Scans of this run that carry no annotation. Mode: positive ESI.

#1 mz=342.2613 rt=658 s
(325.208, 21)
(324.291, 42)
(283.266, 1000)
(199.161, 33)
(181.197, 300)
(163.145, 229)
(157.026, 31)
(144.130, 23)

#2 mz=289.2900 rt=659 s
(107.126, 110)
(106.114, 1000)
(102.129, 23)
(89.125, 36)
(88.117, 269)

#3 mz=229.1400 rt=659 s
(214.115, 46)
(212.239, 98)
(211.123, 1000)
(201.024, 72)
(197.143, 83)
(194.205, 54)
(193.074, 114)
(187.185, 87)
(183.178, 80)
(169.121, 51)
(159.175, 35)
(147.028, 382)
(129.052, 296)
(111.135, 39)

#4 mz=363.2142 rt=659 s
(345.276, 581)
(327.309, 1000)
(315.287, 84)
(309.282, 605)
(297.264, 230)
(291.266, 191)
(281.242, 134)
(279.254, 83)
(269.329, 160)
(267.240, 281)
(251.214, 79)
(249.233, 87)
(241.238, 94)
(121.080, 130)

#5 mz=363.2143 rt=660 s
(345.281, 616)
(327.262, 1000)
(315.209, 70)
(309.250, 562)
(297.274, 224)
(291.241, 165)
(281.215, 150)
(279.272, 75)
(269.222, 140)
(267.214, 283)
(251.172, 82)
(249.179, 73)
(241.186, 84)
(121.052, 118)

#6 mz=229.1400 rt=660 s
(212.193, 89)
(211.125, 1000)
(201.119, 90)
(199.009, 37)
(197.045, 73)
(193.148, 67)
(187.132, 62)
(176.147, 51)
(173.113, 33)
(169.137, 50)
(147.071, 479)
(141.130, 39)
(129.040, 245)
(111.015, 48)

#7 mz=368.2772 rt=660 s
(309.278, 155)
(207.161, 387)
(189.140, 1000)
(165.173, 39)
(163.154, 67)
(161.118, 68)
(157.040, 92)
(147.102, 120)
(144.109, 35)
(137.148, 34)
(133.093, 156)
(123.135, 121)
(121.110, 55)
(119.074, 67)

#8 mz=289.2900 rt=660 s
(107.097, 93)
(106.107, 1000)
(88.122, 342)

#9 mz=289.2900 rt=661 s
(271.942, 26)
(271.327, 746)
(245.311, 39)
(226.267, 28)
(107.120, 151)
(106.121, 1000)
(102.081, 190)
(89.111, 53)

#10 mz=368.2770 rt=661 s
(309.300, 159)
(207.175, 401)
(189.132, 1000)
(165.164, 51)
(161.126, 57)
(157.051, 94)
(147.112, 105)
(144.114, 45)
(137.168, 38)
(133.129, 173)
(123.132, 100)
(121.089, 39)
(119.149, 79)
(109.137, 55)

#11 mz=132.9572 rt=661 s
(106.116, 35)
(105.090, 1000)
(100.988, 491)
(91.091, 71)
(90.030, 25)
(88.961, 642)
(88.046, 52)
(87.068, 74)

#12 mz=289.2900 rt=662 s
(270.326, 1000)
(244.304, 78)
(107.130, 52)
(106.139, 523)
(102.115, 117)
(89.067, 23)
(88.091, 216)

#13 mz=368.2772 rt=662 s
(309.277, 156)
(207.171, 394)
(189.142, 1000)
(165.197, 52)
(163.174, 78)
(161.116, 56)
(157.128, 104)
(151.149, 49)
(147.106, 126)
(144.107, 53)
(133.129, 176)
(123.139, 120)
(119.133, 70)
(109.138, 57)

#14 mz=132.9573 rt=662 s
(106.076, 29)
(105.111, 1000)
(101.022, 492)
(91.079, 75)
(88.981, 640)
(88.071, 45)
(87.072, 60)

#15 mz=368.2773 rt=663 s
(309.341, 152)
(253.212, 32)
(207.181, 394)
(189.190, 1000)
(165.154, 55)
(163.147, 58)
(157.114, 113)
(147.135, 128)
(144.127, 39)
(137.101, 42)
(133.158, 161)
(123.167, 132)
(121.157, 36)
(119.116, 84)

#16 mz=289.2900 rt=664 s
(271.314, 395)
(270.340, 1000)
(107.103, 79)
(106.086, 560)
(102.125, 132)
(89.073, 31)
(88.086, 236)

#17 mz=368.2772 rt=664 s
(309.279, 164)
(207.173, 379)
(189.127, 1000)
(165.187, 56)
(163.105, 57)
(161.094, 66)
(157.046, 129)
(147.122, 114)
(144.105, 53)
(133.086, 165)
(123.155, 113)
(121.102, 42)
(119.097, 66)
(109.120, 61)

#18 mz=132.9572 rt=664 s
(119.074, 23)
(105.079, 1000)
(101.085, 640)
(91.077, 88)
(90.098, 40)
(89.010, 818)
(88.060, 33)

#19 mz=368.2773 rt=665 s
(309.299, 167)
(207.129, 397)
(189.157, 1000)
(165.191, 46)
(163.157, 71)
(161.195, 59)
(157.032, 103)
(147.159, 106)
(144.106, 48)
(133.141, 147)
(123.136, 110)
(121.151, 42)
(119.131, 69)
(109.117, 66)

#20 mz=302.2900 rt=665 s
(285.848, 38)
(285.177, 1000)
(246.280, 114)
(228.231, 59)
(207.162, 61)
(202.133, 232)
(201.149, 559)
(183.159, 127)
(173.138, 64)
(158.111, 51)
(132.073, 450)
(131.094, 79)
(104.066, 142)
(103.091, 54)

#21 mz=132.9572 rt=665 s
(119.045, 22)
(105.096, 1000)
(101.046, 671)
(93.127, 40)
(91.111, 98)
(90.064, 40)
(88.989, 961)
(87.060, 82)

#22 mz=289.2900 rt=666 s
(271.355, 263)
(270.371, 1000)
(244.338, 76)
(107.112, 57)
(106.138, 531)
(102.154, 116)
(88.154, 215)

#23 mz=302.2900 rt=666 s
(285.263, 1000)
(246.280, 105)
(228.266, 60)
(207.167, 62)
(202.152, 304)
(201.146, 675)
(183.123, 141)
(176.172, 56)
(173.214, 77)
(158.149, 74)
(132.127, 523)
(131.115, 134)
(104.114, 205)
(103.063, 74)

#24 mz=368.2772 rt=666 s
(309.348, 146)
(207.194, 359)
(189.177, 1000)
(163.186, 69)
(161.149, 64)
(157.085, 107)
(147.172, 105)
(144.125, 47)
(137.147, 42)
(133.142, 167)
(123.165, 113)
(121.136, 42)
(119.123, 74)
(109.148, 61)

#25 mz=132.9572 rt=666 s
(106.011, 24)
(105.087, 1000)
(103.008, 27)
(101.041, 574)
(90.035, 37)
(88.965, 841)
(88.120, 53)
(87.106, 90)

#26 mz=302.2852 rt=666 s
(285.298, 1000)
(228.244, 74)
(225.157, 39)
(207.226, 60)
(202.209, 322)
(201.196, 723)
(183.200, 161)
(176.171, 65)
(173.184, 97)
(158.180, 88)
(150.118, 42)
(132.141, 628)
(131.148, 152)
(104.136, 230)

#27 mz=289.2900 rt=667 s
(226.277, 23)
(107.126, 131)
(106.138, 1000)
(89.126, 52)
(88.086, 405)

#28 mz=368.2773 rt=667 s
(309.349, 185)
(207.179, 370)
(189.147, 1000)
(165.179, 56)
(163.166, 60)
(161.155, 71)
(157.056, 114)
(147.141, 124)
(144.120, 48)
(137.143, 38)
(133.101, 156)
(123.147, 115)
(119.140, 75)
(109.141, 52)

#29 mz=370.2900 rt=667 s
(311.358, 1000)
(269.263, 39)
(255.232, 75)
(241.248, 64)
(227.203, 62)
(209.214, 416)
(191.195, 406)
(190.207, 54)
(189.185, 30)
(157.087, 76)
(149.168, 45)
(144.168, 33)
(135.154, 99)
(121.136, 74)

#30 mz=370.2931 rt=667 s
(311.281, 1000)
(269.207, 35)
(255.182, 76)
(241.242, 64)
(227.176, 69)
(209.168, 401)
(191.154, 360)
(190.138, 38)
(157.025, 60)
(149.147, 36)
(144.073, 32)
(135.111, 71)
(121.100, 65)
(109.138, 25)

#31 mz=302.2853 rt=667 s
(285.269, 1000)
(246.283, 116)
(228.229, 68)
(207.156, 62)
(202.157, 328)
(201.164, 785)
(183.168, 173)
(173.141, 114)
(158.146, 75)
(150.117, 68)
(132.132, 707)
(131.121, 178)
(104.117, 234)
(103.105, 83)

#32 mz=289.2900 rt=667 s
(107.148, 73)
(106.136, 1000)
(88.122, 389)

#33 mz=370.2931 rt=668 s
(311.278, 1000)
(269.132, 43)
(255.194, 74)
(241.141, 66)
(227.196, 71)
(209.217, 433)
(191.172, 367)
(190.168, 30)
(157.061, 63)
(153.193, 26)
(149.139, 34)
(144.172, 35)
(135.148, 82)
(121.103, 64)

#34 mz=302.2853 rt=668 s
(285.259, 1000)
(246.259, 129)
(228.261, 73)
(202.134, 362)
(201.153, 818)
(183.152, 208)
(176.134, 73)
(173.164, 110)
(158.175, 86)
(150.091, 66)
(132.129, 719)
(131.113, 168)
(104.093, 249)
(103.079, 104)

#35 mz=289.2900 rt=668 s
(271.391, 266)
(270.395, 1000)
(244.368, 67)
(107.126, 43)
(106.137, 534)
(102.160, 100)
(88.147, 208)

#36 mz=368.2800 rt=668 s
(351.360, 28)
(350.301, 26)
(309.343, 160)
(207.205, 385)
(189.156, 1000)
(163.175, 56)
(161.135, 56)
(157.047, 113)
(151.099, 45)
(147.154, 102)
(144.139, 49)
(137.112, 25)
(133.138, 151)
(119.108, 67)

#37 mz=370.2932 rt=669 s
(311.327, 1000)
(269.249, 36)
(255.214, 69)
(241.179, 68)
(227.202, 66)
(209.180, 373)
(191.182, 329)
(190.169, 36)
(189.138, 28)
(157.054, 71)
(144.157, 34)
(135.142, 84)
(121.154, 60)

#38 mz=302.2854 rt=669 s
(285.267, 1000)
(246.237, 162)
(228.222, 82)
(207.208, 69)
(202.152, 423)
(201.133, 992)
(183.140, 174)
(176.072, 76)
(173.148, 120)
(158.154, 110)
(132.087, 748)
(131.084, 193)
(104.057, 272)
(103.073, 99)

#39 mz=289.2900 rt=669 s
(271.339, 288)
(107.113, 57)
(106.134, 1000)
(102.137, 196)
(88.120, 422)

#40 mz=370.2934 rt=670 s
(311.332, 1000)
(310.358, 21)
(269.320, 36)
(255.199, 62)
(241.196, 57)
(227.272, 72)
(209.166, 335)
(191.188, 337)
(190.161, 30)
(157.051, 63)
(149.151, 34)
(144.126, 36)
(135.157, 76)
(121.152, 63)

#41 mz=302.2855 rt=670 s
(285.312, 982)
(258.275, 39)
(228.270, 91)
(202.178, 424)
(201.208, 1000)
(183.183, 209)
(176.194, 83)
(173.171, 119)
(155.113, 41)
(150.138, 64)
(132.133, 814)
(131.151, 206)
(115.144, 42)
(104.116, 310)

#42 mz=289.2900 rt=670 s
(271.322, 355)
(244.309, 136)
(226.252, 24)
(107.105, 76)
(106.117, 1000)
(102.135, 193)
(89.102, 32)
(88.104, 384)

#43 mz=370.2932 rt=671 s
(311.331, 1000)
(269.251, 29)
(255.222, 70)
(241.190, 55)
(227.183, 58)
(209.173, 411)
(191.200, 394)
(190.222, 36)
(157.022, 61)
(149.156, 37)
(144.113, 34)
(135.136, 92)
(121.135, 74)
(109.146, 35)

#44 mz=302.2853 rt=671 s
(285.291, 881)
(246.267, 205)
(228.238, 98)
(202.120, 417)
(201.135, 1000)
(183.138, 217)
(176.159, 84)
(173.127, 150)
(158.140, 123)
(150.150, 77)
(132.122, 865)
(131.102, 186)
(104.116, 304)
(103.102, 99)

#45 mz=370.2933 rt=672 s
(311.271, 1000)
(269.166, 33)
(255.173, 66)
(241.139, 62)
(227.141, 70)
(209.166, 417)
(191.157, 353)
(190.180, 41)
(157.068, 67)
(144.101, 40)
(135.114, 96)
(121.079, 63)

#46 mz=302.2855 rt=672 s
(285.154, 867)
(246.284, 139)
(228.250, 93)
(202.172, 428)
(201.155, 1000)
(183.184, 234)
(176.162, 80)
(173.211, 119)
(158.187, 109)
(150.105, 78)
(132.109, 834)
(131.129, 192)
(104.104, 297)
(103.114, 107)

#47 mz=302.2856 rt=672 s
(285.247, 673)
(246.245, 150)
(228.245, 90)
(202.149, 408)
(201.142, 1000)
(183.169, 219)
(176.130, 95)
(173.096, 144)
(158.136, 118)
(150.122, 86)
(132.095, 835)
(131.121, 219)
(104.083, 305)
(103.088, 116)

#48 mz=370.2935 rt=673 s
(311.312, 1000)
(269.275, 35)
(255.213, 72)
(241.171, 53)
(227.124, 63)
(209.198, 389)
(191.176, 359)
(190.167, 35)
(189.134, 31)
(157.062, 79)
(149.141, 41)
(144.101, 32)
(135.117, 101)
(121.136, 62)

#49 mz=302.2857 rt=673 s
(285.238, 599)
(246.239, 167)
(228.230, 85)
(202.124, 443)
(201.130, 1000)
(183.128, 229)
(176.127, 76)
(173.125, 122)
(158.138, 141)
(150.069, 74)
(132.101, 884)
(131.101, 210)
(104.081, 302)
(103.070, 128)

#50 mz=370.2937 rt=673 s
(312.009, 29)
(311.331, 1000)
(269.256, 43)
(255.229, 73)
(241.196, 58)
(227.169, 65)
(209.177, 420)
(191.171, 385)
(190.187, 35)
(157.062, 77)
(144.128, 43)
(135.172, 83)
(121.145, 60)
(109.138, 30)

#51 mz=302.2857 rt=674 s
(285.283, 561)
(246.247, 178)
(228.265, 86)
(202.157, 404)
(201.150, 1000)
(183.153, 207)
(176.125, 75)
(173.140, 125)
(158.180, 118)
(150.123, 65)
(132.116, 892)
(131.140, 206)
(104.082, 297)
(103.083, 112)

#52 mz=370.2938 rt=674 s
(311.333, 1000)
(269.194, 34)
(255.199, 78)
(241.278, 68)
(227.208, 70)
(209.205, 369)
(191.201, 371)
(190.168, 28)
(189.193, 26)
(157.051, 68)
(149.141, 40)
(144.120, 24)
(135.129, 76)
(121.122, 67)

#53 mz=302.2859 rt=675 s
(285.220, 495)
(246.244, 187)
(228.226, 72)
(202.148, 424)
(201.144, 1000)
(183.121, 219)
(176.190, 93)
(173.151, 133)
(158.180, 125)
(150.080, 78)
(132.086, 934)
(131.119, 223)
(104.070, 318)
(103.090, 116)

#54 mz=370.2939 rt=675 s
(311.333, 1000)
(310.676, 47)
(269.257, 37)
(255.240, 74)
(241.140, 64)
(227.127, 73)
(209.206, 404)
(191.163, 382)
(190.190, 40)
(157.068, 68)
(149.151, 45)
(144.140, 37)
(135.169, 88)
(121.132, 65)

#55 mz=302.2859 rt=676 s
(285.300, 498)
(246.277, 148)
(228.254, 87)
(202.156, 423)
(201.183, 1000)
(183.165, 217)
(176.163, 80)
(173.134, 109)
(158.150, 130)
(155.155, 60)
(150.145, 77)
(132.112, 839)
(131.126, 220)
(104.119, 278)

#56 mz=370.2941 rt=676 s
(311.330, 1000)
(269.253, 36)
(255.213, 79)
(241.161, 61)
(227.201, 61)
(209.215, 398)
(191.167, 338)
(190.190, 32)
(189.180, 26)
(157.056, 65)
(149.144, 31)
(144.118, 35)
(135.141, 86)
(121.148, 62)

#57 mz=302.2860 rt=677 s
(285.304, 387)
(228.273, 85)
(220.255, 44)
(202.218, 433)
(201.194, 1000)
(183.183, 217)
(176.201, 101)
(173.178, 135)
(158.203, 130)
(155.171, 46)
(150.131, 64)
(141.169, 45)
(132.152, 906)
(131.164, 210)

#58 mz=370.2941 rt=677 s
(311.331, 1000)
(269.243, 36)
(255.164, 66)
(241.202, 68)
(227.280, 69)
(209.168, 395)
(191.191, 362)
(157.082, 62)
(144.126, 40)
(135.153, 90)
(121.131, 64)

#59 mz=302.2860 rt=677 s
(285.239, 362)
(246.243, 188)
(228.239, 99)
(202.121, 439)
(201.153, 1000)
(183.104, 239)
(176.150, 104)
(173.127, 141)
(158.128, 131)
(150.110, 75)
(132.114, 918)
(131.086, 211)
(104.066, 312)
(103.093, 122)

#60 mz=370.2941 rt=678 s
(311.335, 1000)
(310.703, 45)
(269.252, 42)
(255.226, 77)
(241.231, 63)
(227.214, 64)
(223.098, 22)
(209.249, 417)
(191.197, 374)
(157.076, 74)
(153.198, 23)
(149.188, 36)
(135.139, 93)
(121.151, 66)

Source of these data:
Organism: Homo sapiens
MS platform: LTQ Orbitrap Velos (Thermo Scientific)
Material: maternal plasma
Data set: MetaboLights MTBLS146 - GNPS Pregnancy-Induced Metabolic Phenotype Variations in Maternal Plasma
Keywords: Homo sapiens
